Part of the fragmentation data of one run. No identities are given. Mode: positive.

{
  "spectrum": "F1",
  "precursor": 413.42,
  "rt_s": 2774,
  "peaks": [[170.942, 71], [188.979, 93], [216.868, 50], [219.032, 33], [226.963, 26], [276.954, 28], [286.829, 21], [294.902, 21], [301.140, 1000], [302.198, 161], [344.834, 173], [352.822, 42], [354.916, 33]]
}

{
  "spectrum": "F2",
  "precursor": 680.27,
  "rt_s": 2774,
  "peaks": [[484.789, 21], [542.703, 62], [544.771, 82], [552.682, 32], [554.669, 21], [562.728, 44], [564.712, 32], [610.738, 113], [612.221, 66], [612.911, 79], [621.519, 23], [623.072, 35], [632.850, 24], [661.446, 53], [662.856, 197], [663.518, 1000]]
}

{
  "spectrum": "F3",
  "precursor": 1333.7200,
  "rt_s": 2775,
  "peaks": [[873.858, 249], [890.614, 284], [969.123, 552], [1011.509, 320], [1196.821, 252], [1198.211, 405], [1206.872, 262], [1215.756, 401], [1231.322, 255], [1238.048, 360], [1254.544, 320], [1256.090, 375], [1264.266, 835], [1269.869, 296], [1271.023, 265], [1273.059, 302], [1281.959, 1000], [1286.889, 978], [1297.245, 299], [1298.849, 606], [1315.441, 517], [1319.849, 438]]
}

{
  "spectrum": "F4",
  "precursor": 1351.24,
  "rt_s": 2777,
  "peaks": [[686.623, 127], [1208.361, 161], [1213.534, 118], [1218.813, 136], [1224.236, 159], [1236.903, 126], [1246.500, 140], [1253.018, 163], [1268.588, 232], [1282.460, 176], [1283.393, 122], [1288.841, 137], [1292.128, 987], [1309.556, 135], [1312.964, 251], [1315.535, 169], [1318.974, 250], [1321.983, 257], [1322.588, 422], [1326.483, 1000], [1333.062, 118], [1342.414, 138]]
}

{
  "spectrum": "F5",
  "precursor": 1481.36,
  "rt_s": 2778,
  "peaks": [[958.798, 43], [1025.896, 45], [1191.929, 63], [1221.545, 66], [1341.655, 163], [1351.555, 56], [1367.341, 50], [1377.662, 75], [1379.201, 100], [1393.013, 67], [1396.006, 52], [1411.975, 75], [1416.281, 118], [1418.154, 47], [1433.809, 85], [1434.641, 55], [1440.725, 1000], [1443.010, 87], [1444.510, 292], [1445.988, 165], [1460.768, 88], [1465.496, 72]]
}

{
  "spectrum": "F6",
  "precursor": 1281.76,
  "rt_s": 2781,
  "peaks": [[907.175, 171], [1106.964, 177], [1115.638, 179], [1125.553, 237], [1155.445, 178], [1156.242, 160], [1182.150, 479], [1212.332, 641], [1213.526, 508], [1236.558, 182], [1237.825, 346], [1245.109, 185], [1246.206, 905], [1248.469, 458], [1251.053, 440], [1252.137, 160], [1256.654, 1000], [1258.899, 534], [1262.045, 268], [1262.899, 236], [1264.007, 279], [1271.629, 250]]
}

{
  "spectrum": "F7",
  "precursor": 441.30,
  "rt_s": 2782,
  "peaks": [[171.011, 56], [208.921, 45], [246.887, 48], [258.863, 69], [315.160, 1000], [316.179, 174], [322.977, 95], [324.840, 79], [326.039, 45], [326.835, 46], [371.974, 72], [372.857, 271], [381.091, 62], [382.314, 62], [382.979, 184], [384.041, 226], [385.046, 71], [394.940, 103], [404.977, 58], [422.140, 64], [423.005, 152], [423.744, 52]]
}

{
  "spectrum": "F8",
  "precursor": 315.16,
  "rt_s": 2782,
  "peaks": [[165.160, 28], [167.150, 47], [170.997, 1000], [171.950, 27], [178.922, 75], [189.051, 163], [189.963, 55], [199.043, 60], [209.125, 29], [246.855, 196], [254.024, 55], [254.984, 42], [300.144, 29]]
}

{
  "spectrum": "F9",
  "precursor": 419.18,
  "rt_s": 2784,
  "peaks": [[126.985, 398], [149.044, 848], [166.874, 65], [222.838, 63], [224.768, 55], [274.122, 144], [274.961, 1000], [281.992, 111], [282.842, 490], [290.922, 160], [292.044, 87], [292.954, 590], [300.923, 158], [302.871, 103], [349.807, 126], [350.810, 473], [351.933, 184], [358.957, 107], [360.825, 106], [373.017, 61], [400.975, 123], [402.101, 60]]
}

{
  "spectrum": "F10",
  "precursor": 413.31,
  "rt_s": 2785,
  "peaks": [[170.926, 82], [189.007, 83], [216.987, 33], [218.816, 51], [301.155, 1000], [302.250, 170], [344.806, 121], [352.858, 31], [355.093, 22], [395.342, 35]]
}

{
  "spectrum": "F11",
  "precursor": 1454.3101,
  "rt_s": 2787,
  "peaks": [[699.231, 85], [930.453, 78], [991.187, 80], [1157.763, 188], [1259.903, 67], [1261.420, 91], [1264.341, 65], [1319.061, 69], [1355.400, 70], [1357.283, 84], [1373.584, 73], [1386.589, 84], [1396.859, 84], [1406.407, 201], [1410.091, 148], [1420.240, 441], [1422.086, 1000], [1425.942, 94], [1428.218, 531], [1430.059, 710], [1430.879, 67], [1436.239, 65]]
}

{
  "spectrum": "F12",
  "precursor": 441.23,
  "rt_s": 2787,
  "peaks": [[170.997, 45], [206.965, 39], [256.738, 54], [258.801, 130], [304.889, 81], [315.170, 1000], [316.204, 172], [322.885, 94], [324.988, 74], [328.158, 46], [354.879, 76], [371.749, 41], [372.872, 314], [373.961, 50], [380.012, 83], [381.005, 66], [382.896, 250], [384.092, 239], [385.407, 54], [394.986, 49], [422.253, 54], [423.088, 155]]
}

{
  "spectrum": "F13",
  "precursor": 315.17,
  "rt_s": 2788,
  "peaks": [[166.922, 38], [170.937, 1000], [171.990, 32], [188.991, 130], [208.986, 113], [245.948, 23], [247.070, 240], [254.749, 187], [256.792, 139], [297.219, 60]]
}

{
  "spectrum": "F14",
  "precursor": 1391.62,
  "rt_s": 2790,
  "peaks": [[786.616, 67], [978.873, 105], [1034.280, 250], [1126.548, 73], [1167.042, 157], [1195.727, 121], [1216.777, 60], [1262.804, 73], [1264.170, 91], [1289.144, 79], [1311.657, 319], [1328.429, 85], [1339.068, 293], [1349.990, 120], [1354.488, 68], [1355.280, 78], [1356.327, 92], [1357.104, 473], [1362.029, 397], [1366.865, 1000], [1372.475, 258], [1373.328, 102]]
}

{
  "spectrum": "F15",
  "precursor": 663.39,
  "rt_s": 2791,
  "peaks": [[495.275, 109], [551.366, 440], [607.303, 1000]]
}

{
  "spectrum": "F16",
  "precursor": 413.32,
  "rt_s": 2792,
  "peaks": [[170.989, 104], [188.988, 99], [216.955, 40], [218.875, 51], [276.845, 27], [301.133, 1000], [302.197, 171], [344.797, 148], [352.940, 33], [354.858, 42], [395.279, 21]]
}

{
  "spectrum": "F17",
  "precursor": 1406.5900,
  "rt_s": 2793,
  "peaks": [[811.734, 97], [1080.154, 128], [1157.888, 102], [1200.423, 115], [1239.985, 102], [1303.012, 163], [1306.032, 115], [1336.686, 166], [1340.415, 108], [1346.032, 134], [1347.939, 197], [1348.914, 167], [1351.969, 91], [1359.403, 203], [1370.355, 150], [1371.331, 246], [1373.323, 427], [1373.935, 182], [1380.055, 1000], [1381.841, 915], [1386.662, 148], [1387.732, 449]]
}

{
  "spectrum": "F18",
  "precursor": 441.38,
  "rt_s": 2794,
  "peaks": [[170.977, 62], [258.897, 87], [304.856, 62], [315.131, 1000], [316.293, 141], [322.985, 82], [323.891, 42], [324.878, 70], [326.967, 52], [371.869, 56], [372.917, 267], [373.797, 57], [380.141, 80], [381.005, 64], [381.967, 43], [382.907, 239], [384.173, 265], [385.094, 71], [395.090, 89], [422.223, 111], [423.174, 118], [424.266, 45]]
}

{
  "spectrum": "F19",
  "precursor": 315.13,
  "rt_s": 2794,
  "peaks": [[158.818, 29], [165.027, 139], [170.935, 1000], [172.153, 168], [189.019, 494], [196.956, 73], [226.920, 70], [231.033, 119], [245.779, 37], [246.989, 256], [256.954, 69], [263.010, 53], [271.985, 53], [279.058, 39]]
}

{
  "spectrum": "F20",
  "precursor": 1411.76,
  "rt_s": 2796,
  "peaks": [[1033.776, 63], [1185.417, 88], [1206.703, 70], [1256.546, 75], [1274.455, 68], [1302.973, 191], [1311.937, 88], [1320.711, 87], [1324.970, 78], [1341.333, 88], [1363.966, 156], [1368.329, 326], [1375.562, 71], [1376.401, 67], [1378.603, 75], [1379.233, 204], [1381.656, 295], [1382.650, 1000], [1387.514, 65], [1390.011, 70], [1391.440, 107], [1394.446, 85]]
}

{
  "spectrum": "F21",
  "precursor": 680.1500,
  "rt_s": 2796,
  "peaks": [[484.772, 31], [542.817, 195], [543.641, 34], [544.690, 197], [552.698, 80], [553.789, 39], [562.773, 76], [564.814, 61], [594.593, 36], [610.742, 226], [611.747, 76], [612.700, 162], [620.489, 57], [622.704, 76], [623.747, 34], [632.820, 62], [633.788, 35], [634.822, 54], [660.568, 42], [661.426, 110], [662.352, 68], [663.436, 1000]]
}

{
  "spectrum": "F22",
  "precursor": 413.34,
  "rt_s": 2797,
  "peaks": [[170.909, 76], [188.917, 109], [216.974, 44], [218.821, 38], [226.928, 23], [301.140, 1000], [302.182, 159], [344.722, 165], [352.888, 46], [395.434, 22]]
}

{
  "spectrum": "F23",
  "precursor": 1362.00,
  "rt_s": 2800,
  "peaks": [[647.493, 166], [1048.281, 379], [1158.439, 151], [1166.380, 211], [1189.750, 313], [1190.562, 341], [1205.273, 236], [1259.783, 209], [1263.277, 277], [1292.409, 340], [1295.255, 807], [1305.955, 239], [1307.948, 143], [1316.052, 182], [1325.670, 265], [1326.837, 550], [1333.593, 263], [1338.720, 1000], [1341.917, 328], [1342.664, 262], [1352.722, 205], [1353.368, 152]]
}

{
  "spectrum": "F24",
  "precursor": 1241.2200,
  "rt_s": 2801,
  "peaks": [[975.572, 474], [1035.542, 374], [1094.720, 309], [1103.922, 787], [1135.569, 333], [1137.646, 519], [1140.429, 733], [1142.858, 349], [1160.213, 910], [1171.608, 675], [1172.570, 1000], [1173.562, 298], [1177.882, 296], [1180.299, 463], [1194.442, 423], [1205.779, 322], [1209.427, 533], [1210.695, 348], [1216.610, 440], [1221.758, 908], [1222.522, 287], [1223.922, 466]]
}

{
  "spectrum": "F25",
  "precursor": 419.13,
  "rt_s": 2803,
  "peaks": [[126.993, 390], [148.986, 860], [224.874, 72], [274.038, 96], [274.937, 1000], [281.827, 206], [282.889, 454], [283.897, 71], [290.973, 136], [291.993, 81], [292.967, 654], [300.895, 177], [302.934, 97], [332.853, 113], [349.904, 130], [350.833, 606], [351.949, 177], [358.983, 115], [360.743, 142], [372.958, 127], [400.441, 133], [401.204, 126]]
}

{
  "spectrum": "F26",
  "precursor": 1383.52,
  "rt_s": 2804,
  "peaks": [[959.401, 203], [1051.946, 156], [1108.536, 130], [1242.684, 133], [1262.278, 134], [1280.164, 332], [1281.639, 145], [1283.074, 214], [1289.246, 135], [1294.435, 148], [1311.169, 411], [1317.475, 144], [1322.457, 993], [1344.007, 160], [1346.376, 664], [1350.004, 240], [1356.790, 1000], [1360.293, 515], [1363.333, 371], [1364.145, 126], [1365.014, 177], [1366.046, 222]]
}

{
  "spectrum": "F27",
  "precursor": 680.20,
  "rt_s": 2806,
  "peaks": [[484.685, 28], [542.730, 113], [543.847, 47], [544.815, 104], [552.826, 39], [554.847, 27], [560.703, 23], [562.843, 63], [564.829, 24], [567.163, 28], [610.747, 177], [611.914, 42], [612.847, 106], [620.793, 50], [622.831, 41], [632.799, 39], [634.639, 32], [656.007, 23], [657.008, 28], [661.450, 114], [662.855, 241], [663.494, 1000]]
}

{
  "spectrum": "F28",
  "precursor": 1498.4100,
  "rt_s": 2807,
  "peaks": [[762.286, 146], [948.667, 239], [1054.131, 178], [1107.043, 184], [1224.589, 154], [1281.860, 199], [1359.789, 147], [1374.550, 156], [1404.550, 154], [1427.980, 245], [1431.379, 217], [1432.007, 199], [1439.303, 1000], [1449.452, 228], [1452.485, 137], [1453.347, 232], [1454.822, 261], [1460.481, 137], [1466.086, 300], [1478.195, 512], [1480.132, 151], [1482.122, 247]]
}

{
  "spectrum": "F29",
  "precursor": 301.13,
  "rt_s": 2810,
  "peaks": [[170.906, 939], [171.889, 47], [188.967, 1000], [190.086, 172]]
}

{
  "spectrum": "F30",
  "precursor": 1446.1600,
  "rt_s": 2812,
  "peaks": [[1002.682, 57], [1051.655, 43], [1066.721, 37], [1113.716, 35], [1174.505, 31], [1193.677, 58], [1285.993, 38], [1308.451, 40], [1369.941, 108], [1376.453, 61], [1377.512, 44], [1381.797, 57], [1396.143, 221], [1402.706, 682], [1406.688, 36], [1408.986, 38], [1411.926, 37], [1414.310, 37], [1419.043, 1000], [1420.132, 236], [1423.339, 98], [1427.829, 72]]
}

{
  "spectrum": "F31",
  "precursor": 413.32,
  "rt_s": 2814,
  "peaks": [[170.904, 89], [188.953, 102], [216.917, 40], [218.819, 39], [226.939, 26], [301.115, 1000], [302.233, 160], [344.250, 22], [344.942, 106], [353.041, 21], [354.914, 32]]
}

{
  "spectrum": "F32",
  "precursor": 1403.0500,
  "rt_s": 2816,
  "peaks": [[945.821, 34], [965.295, 37], [1030.675, 41], [1167.898, 36], [1191.479, 48], [1232.721, 32], [1269.561, 55], [1298.908, 41], [1316.886, 48], [1342.343, 135], [1349.710, 57], [1352.213, 44], [1355.644, 44], [1360.316, 646], [1361.707, 38], [1366.092, 739], [1367.651, 59], [1370.093, 1000], [1375.816, 50], [1378.342, 33], [1379.336, 443], [1383.264, 37]]
}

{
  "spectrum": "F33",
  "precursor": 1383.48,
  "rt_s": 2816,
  "peaks": [[1047.102, 45], [1104.680, 51], [1138.305, 44], [1148.811, 50], [1204.795, 45], [1222.151, 84], [1293.060, 191], [1297.124, 49], [1303.121, 114], [1304.151, 85], [1333.684, 62], [1346.194, 71], [1347.999, 84], [1348.829, 181], [1349.751, 109], [1351.510, 1000], [1354.504, 57], [1357.320, 357], [1359.179, 162], [1365.192, 97], [1366.277, 89], [1372.949, 49]]
}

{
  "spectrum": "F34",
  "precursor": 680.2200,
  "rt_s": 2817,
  "peaks": [[542.770, 107], [543.707, 42], [544.802, 96], [552.787, 34], [562.694, 57], [564.856, 26], [610.698, 151], [611.725, 33], [612.697, 155], [618.750, 22], [620.647, 45], [622.728, 26], [661.372, 74], [662.759, 98], [663.499, 1000]]
}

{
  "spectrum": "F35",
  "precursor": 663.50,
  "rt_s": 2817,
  "peaks": [[495.390, 46], [551.349, 405], [606.850, 108], [607.459, 1000]]
}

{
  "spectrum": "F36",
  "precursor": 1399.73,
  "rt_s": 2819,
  "peaks": [[941.645, 319], [1212.138, 165], [1263.597, 201], [1284.955, 106], [1294.555, 170], [1306.269, 153], [1314.039, 184], [1316.281, 103], [1320.923, 127], [1329.971, 108], [1342.185, 108], [1345.716, 218], [1351.432, 129], [1358.546, 338], [1362.040, 595], [1369.961, 279], [1370.790, 764], [1371.879, 133], [1373.208, 713], [1375.173, 1000], [1380.757, 118], [1389.585, 133]]
}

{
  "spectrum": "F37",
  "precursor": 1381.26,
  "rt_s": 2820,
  "peaks": [[920.854, 100], [1012.721, 91], [1171.093, 89], [1214.484, 94], [1232.409, 118], [1246.484, 95], [1260.011, 137], [1265.535, 116], [1269.207, 105], [1326.653, 92], [1336.060, 203], [1344.823, 113], [1346.156, 233], [1347.247, 95], [1349.300, 215], [1351.992, 406], [1353.865, 1000], [1356.543, 926], [1357.505, 229], [1358.998, 90], [1362.014, 96], [1372.153, 93]]
}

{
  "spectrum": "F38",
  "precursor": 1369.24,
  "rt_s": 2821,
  "peaks": [[621.834, 78], [988.329, 56], [1013.644, 55], [1033.007, 64], [1116.695, 108], [1137.676, 214], [1207.393, 58], [1228.533, 59], [1237.551, 93], [1243.229, 248], [1248.467, 72], [1250.981, 57], [1259.147, 133], [1298.987, 84], [1302.017, 60], [1308.550, 55], [1314.945, 89], [1332.324, 105], [1333.097, 1000], [1333.983, 123], [1339.171, 213], [1350.431, 95]]
}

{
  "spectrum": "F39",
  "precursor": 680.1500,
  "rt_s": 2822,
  "peaks": [[408.734, 25], [542.792, 142], [543.958, 58], [544.740, 115], [550.840, 29], [552.744, 65], [554.833, 51], [560.715, 41], [562.736, 63], [564.808, 54], [594.833, 26], [610.755, 202], [611.808, 44], [612.703, 161], [622.028, 27], [622.979, 56], [633.667, 49], [634.762, 37], [660.869, 30], [661.519, 101], [662.648, 155], [663.387, 1000]]
}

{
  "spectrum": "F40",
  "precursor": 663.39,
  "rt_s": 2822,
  "peaks": [[495.310, 100], [551.318, 475], [607.382, 1000]]
}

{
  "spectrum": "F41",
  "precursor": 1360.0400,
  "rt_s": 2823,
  "peaks": [[877.879, 83], [885.240, 292], [965.270, 91], [1132.867, 607], [1213.929, 96], [1222.416, 184], [1228.018, 153], [1252.960, 113], [1288.694, 133], [1290.547, 209], [1292.401, 83], [1294.678, 93], [1298.343, 200], [1312.278, 174], [1313.457, 95], [1315.589, 283], [1330.555, 209], [1333.185, 1000], [1335.489, 678], [1338.188, 120], [1338.963, 270], [1340.247, 287]]
}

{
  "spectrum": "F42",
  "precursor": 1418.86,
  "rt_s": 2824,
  "peaks": [[849.432, 194], [1162.590, 129], [1174.637, 141], [1249.030, 92], [1254.913, 182], [1305.250, 123], [1318.385, 229], [1348.092, 192], [1350.025, 89], [1352.772, 120], [1356.794, 182], [1357.670, 249], [1358.406, 232], [1359.232, 108], [1379.872, 1000], [1382.828, 285], [1385.024, 840], [1386.044, 144], [1390.019, 674], [1394.886, 145], [1397.708, 133], [1400.698, 137]]
}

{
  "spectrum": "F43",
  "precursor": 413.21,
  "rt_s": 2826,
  "peaks": [[170.996, 86], [189.061, 89], [216.853, 37], [218.883, 33], [296.982, 20], [301.108, 1000], [302.224, 156], [328.787, 23], [344.830, 141], [352.874, 59], [354.843, 25], [376.858, 21], [395.191, 35]]
}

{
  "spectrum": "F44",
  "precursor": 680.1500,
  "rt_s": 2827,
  "peaks": [[506.886, 41], [542.725, 178], [543.855, 48], [544.832, 141], [552.819, 71], [560.614, 74], [561.818, 39], [562.846, 99], [563.742, 54], [564.687, 65], [594.313, 51], [610.671, 269], [611.844, 70], [612.767, 211], [620.768, 64], [622.535, 46], [623.244, 83], [633.898, 56], [655.856, 49], [661.372, 180], [662.831, 267], [663.477, 1000]]
}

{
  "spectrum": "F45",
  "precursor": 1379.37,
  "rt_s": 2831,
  "peaks": [[717.048, 79], [981.011, 102], [1175.425, 99], [1240.538, 92], [1241.768, 160], [1243.630, 88], [1279.451, 89], [1286.949, 94], [1292.700, 499], [1310.803, 85], [1314.795, 182], [1320.496, 78], [1333.896, 1000], [1342.053, 112], [1343.344, 465], [1344.973, 105], [1349.462, 122], [1353.395, 665], [1354.361, 271], [1355.384, 542], [1358.392, 471], [1361.276, 112]]
}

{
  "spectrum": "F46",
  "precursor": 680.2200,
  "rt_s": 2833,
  "peaks": [[474.756, 22], [484.854, 29], [542.640, 122], [543.785, 26], [544.739, 99], [552.809, 61], [554.776, 40], [562.772, 46], [564.760, 25], [610.641, 99], [611.640, 53], [612.744, 106], [618.564, 23], [620.784, 33], [623.312, 38], [632.750, 37], [633.729, 30], [634.822, 21], [661.279, 60], [662.775, 112], [663.390, 1000]]
}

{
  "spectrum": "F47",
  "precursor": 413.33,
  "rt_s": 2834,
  "peaks": [[170.977, 68], [188.987, 96], [216.943, 53], [218.917, 40], [276.965, 21], [301.120, 1000], [302.230, 163], [344.738, 130], [352.760, 57], [354.941, 30]]
}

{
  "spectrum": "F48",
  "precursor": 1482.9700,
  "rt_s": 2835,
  "peaks": [[980.495, 42], [1131.885, 43], [1208.152, 48], [1329.624, 127], [1369.148, 61], [1405.320, 56], [1411.283, 61], [1415.480, 65], [1422.559, 946], [1424.776, 54], [1434.160, 53], [1438.697, 536], [1439.709, 110], [1441.495, 271], [1446.250, 88], [1448.036, 43], [1449.119, 294], [1451.462, 345], [1456.236, 1000], [1457.712, 157], [1460.128, 44], [1462.770, 74]]
}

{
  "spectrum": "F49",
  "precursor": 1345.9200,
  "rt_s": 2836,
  "peaks": [[663.510, 113], [664.547, 271], [665.235, 136], [916.594, 130], [1043.411, 320], [1156.442, 127], [1157.731, 124], [1162.343, 138], [1167.630, 147], [1207.982, 260], [1226.273, 220], [1250.172, 137], [1255.478, 166], [1286.651, 155], [1287.858, 260], [1298.919, 117], [1308.688, 131], [1318.705, 1000], [1320.999, 574], [1322.471, 288], [1327.898, 441], [1328.643, 174]]
}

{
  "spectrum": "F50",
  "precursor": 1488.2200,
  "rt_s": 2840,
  "peaks": [[712.936, 82], [938.843, 160], [999.350, 142], [1223.116, 278], [1224.855, 236], [1272.711, 99], [1286.225, 67], [1367.907, 60], [1387.020, 326], [1405.881, 59], [1409.494, 60], [1425.264, 111], [1432.277, 68], [1434.798, 111], [1436.116, 744], [1444.334, 138], [1447.294, 61], [1448.909, 67], [1458.475, 364], [1461.162, 625], [1462.275, 1000], [1464.134, 217]]
}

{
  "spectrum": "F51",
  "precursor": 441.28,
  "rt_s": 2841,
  "peaks": [[171.029, 118], [256.828, 56], [258.800, 136], [304.953, 49], [315.137, 1000], [316.189, 202], [322.908, 83], [324.829, 116], [326.987, 67], [355.098, 85], [371.822, 79], [372.874, 254], [380.982, 91], [381.786, 51], [382.803, 208], [384.091, 239], [385.220, 48], [394.994, 77], [404.984, 74], [422.128, 74], [423.122, 121], [424.328, 68]]
}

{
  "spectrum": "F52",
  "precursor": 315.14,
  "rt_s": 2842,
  "peaks": [[89.072, 37], [132.064, 36], [170.900, 1000], [178.968, 27], [188.994, 145], [208.816, 39], [247.021, 115], [254.896, 88], [256.738, 57]]
}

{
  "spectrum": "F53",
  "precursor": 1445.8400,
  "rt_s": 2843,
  "peaks": [[663.392, 62], [946.875, 144], [1212.078, 175], [1245.621, 71], [1308.199, 60], [1309.123, 65], [1315.323, 52], [1316.505, 86], [1347.186, 100], [1361.215, 70], [1366.215, 71], [1378.840, 74], [1381.606, 70], [1385.432, 75], [1399.041, 72], [1406.614, 460], [1409.363, 181], [1412.174, 91], [1418.610, 1000], [1424.299, 60], [1425.321, 64], [1426.535, 71]]
}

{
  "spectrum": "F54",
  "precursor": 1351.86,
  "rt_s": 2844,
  "peaks": [[963.900, 185], [1146.458, 146], [1214.063, 209], [1214.697, 315], [1215.716, 141], [1217.264, 139], [1240.078, 169], [1255.448, 142], [1259.772, 130], [1282.542, 261], [1284.256, 276], [1308.545, 160], [1315.816, 209], [1318.373, 207], [1321.226, 658], [1322.280, 292], [1323.858, 1000], [1326.670, 136], [1327.327, 533], [1328.186, 822], [1329.253, 112], [1332.794, 173]]
}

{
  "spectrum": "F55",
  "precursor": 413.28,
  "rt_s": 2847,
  "peaks": [[170.900, 84], [189.011, 80], [216.986, 38], [218.919, 37], [226.858, 21], [276.821, 42], [294.901, 21], [301.168, 1000], [302.219, 164], [344.849, 136], [345.912, 21], [353.010, 24], [355.001, 36]]
}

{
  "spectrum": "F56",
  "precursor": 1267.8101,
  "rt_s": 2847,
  "peaks": [[1020.317, 389], [1062.269, 155], [1069.758, 167], [1101.269, 137], [1130.612, 185], [1131.901, 165], [1169.261, 195], [1173.620, 375], [1193.614, 199], [1198.568, 783], [1199.551, 441], [1208.655, 199], [1215.508, 302], [1225.447, 155], [1236.524, 193], [1237.309, 203], [1239.003, 152], [1243.954, 241], [1245.378, 1000], [1248.165, 479], [1249.267, 138], [1255.400, 190]]
}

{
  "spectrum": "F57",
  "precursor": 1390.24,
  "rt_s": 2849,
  "peaks": [[1059.624, 85], [1081.028, 83], [1184.488, 91], [1234.113, 116], [1235.003, 161], [1242.390, 99], [1264.402, 231], [1291.093, 139], [1296.830, 126], [1304.345, 163], [1307.378, 106], [1316.568, 114], [1320.318, 260], [1322.346, 85], [1328.320, 97], [1354.206, 147], [1356.613, 89], [1357.882, 103], [1359.958, 1000], [1363.771, 368], [1367.210, 224], [1368.416, 622]]
}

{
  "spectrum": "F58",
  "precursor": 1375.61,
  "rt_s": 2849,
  "peaks": [[809.618, 94], [1044.418, 123], [1113.620, 114], [1148.451, 100], [1172.105, 91], [1215.389, 91], [1222.134, 117], [1240.917, 113], [1264.777, 94], [1269.486, 408], [1274.212, 91], [1287.708, 207], [1293.792, 98], [1305.624, 168], [1314.130, 200], [1318.388, 152], [1330.276, 210], [1336.600, 126], [1339.633, 116], [1346.629, 1000], [1356.588, 230], [1357.199, 105]]
}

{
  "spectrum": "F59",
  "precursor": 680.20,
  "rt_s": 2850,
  "peaks": [[542.741, 101], [543.789, 46], [544.825, 86], [552.798, 48], [553.750, 24], [554.880, 26], [562.833, 50], [564.024, 33], [564.762, 32], [594.777, 34], [610.732, 126], [611.733, 53], [612.868, 92], [620.860, 27], [623.138, 33], [632.825, 38], [633.667, 30], [661.466, 88], [662.817, 216], [663.419, 1000]]
}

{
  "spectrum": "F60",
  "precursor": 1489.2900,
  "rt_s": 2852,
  "peaks": [[685.564, 113], [772.380, 116], [1032.430, 111], [1182.887, 470], [1198.655, 123], [1274.000, 165], [1329.736, 147], [1376.143, 204], [1385.873, 151], [1391.129, 127], [1392.266, 108], [1403.667, 123], [1420.451, 332], [1433.733, 109], [1448.321, 856], [1449.991, 126], [1458.665, 1000], [1459.452, 624], [1464.593, 398], [1466.108, 604], [1471.270, 107], [1477.589, 309]]
}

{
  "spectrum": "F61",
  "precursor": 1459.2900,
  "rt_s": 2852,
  "peaks": [[1148.328, 56], [1166.619, 44], [1174.146, 46], [1274.575, 66], [1288.939, 75], [1322.230, 46], [1359.504, 70], [1364.980, 68], [1375.760, 60], [1376.374, 610], [1389.360, 59], [1394.176, 48], [1398.811, 581], [1403.066, 98], [1407.735, 130], [1409.021, 657], [1420.530, 139], [1421.719, 726], [1425.128, 620], [1426.445, 79], [1427.569, 71], [1430.420, 1000]]
}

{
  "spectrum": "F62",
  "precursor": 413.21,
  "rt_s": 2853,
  "peaks": [[170.975, 86], [189.020, 89], [216.909, 46], [218.945, 28], [294.980, 29], [296.843, 24], [301.157, 1000], [302.204, 188], [343.929, 24], [344.907, 141], [352.777, 53], [354.973, 26], [395.092, 30]]
}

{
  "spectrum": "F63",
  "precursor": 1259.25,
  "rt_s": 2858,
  "peaks": [[519.633, 502], [804.605, 513], [1063.534, 427], [1082.567, 635], [1102.000, 446], [1156.942, 622], [1168.553, 483], [1189.257, 802], [1190.580, 523], [1198.787, 603], [1212.431, 487], [1214.706, 636], [1220.093, 454], [1223.058, 1000], [1223.755, 955], [1230.486, 982], [1231.409, 697], [1234.192, 411], [1235.637, 771], [1241.534, 930], [1243.249, 905], [1245.462, 808]]
}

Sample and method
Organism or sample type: Pelagomonas sp.
Mass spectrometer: LTQ XL
Preparation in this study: Total lipid extracts of phytoplankton cultures analysed by LC-MS on an LTQ XL in positive ion mode.
Strain: CCMP1756
Medium: iron-free medium
Method: LTQ XL, positive mode
Extract: total lipid extract
Study: Eukaryotic marine phytoplankton cultures total lipid extracts positive mode
Tags: intact polar lipids, eukaryotic marine phytoplankton, phytoplankton cultures, lipids
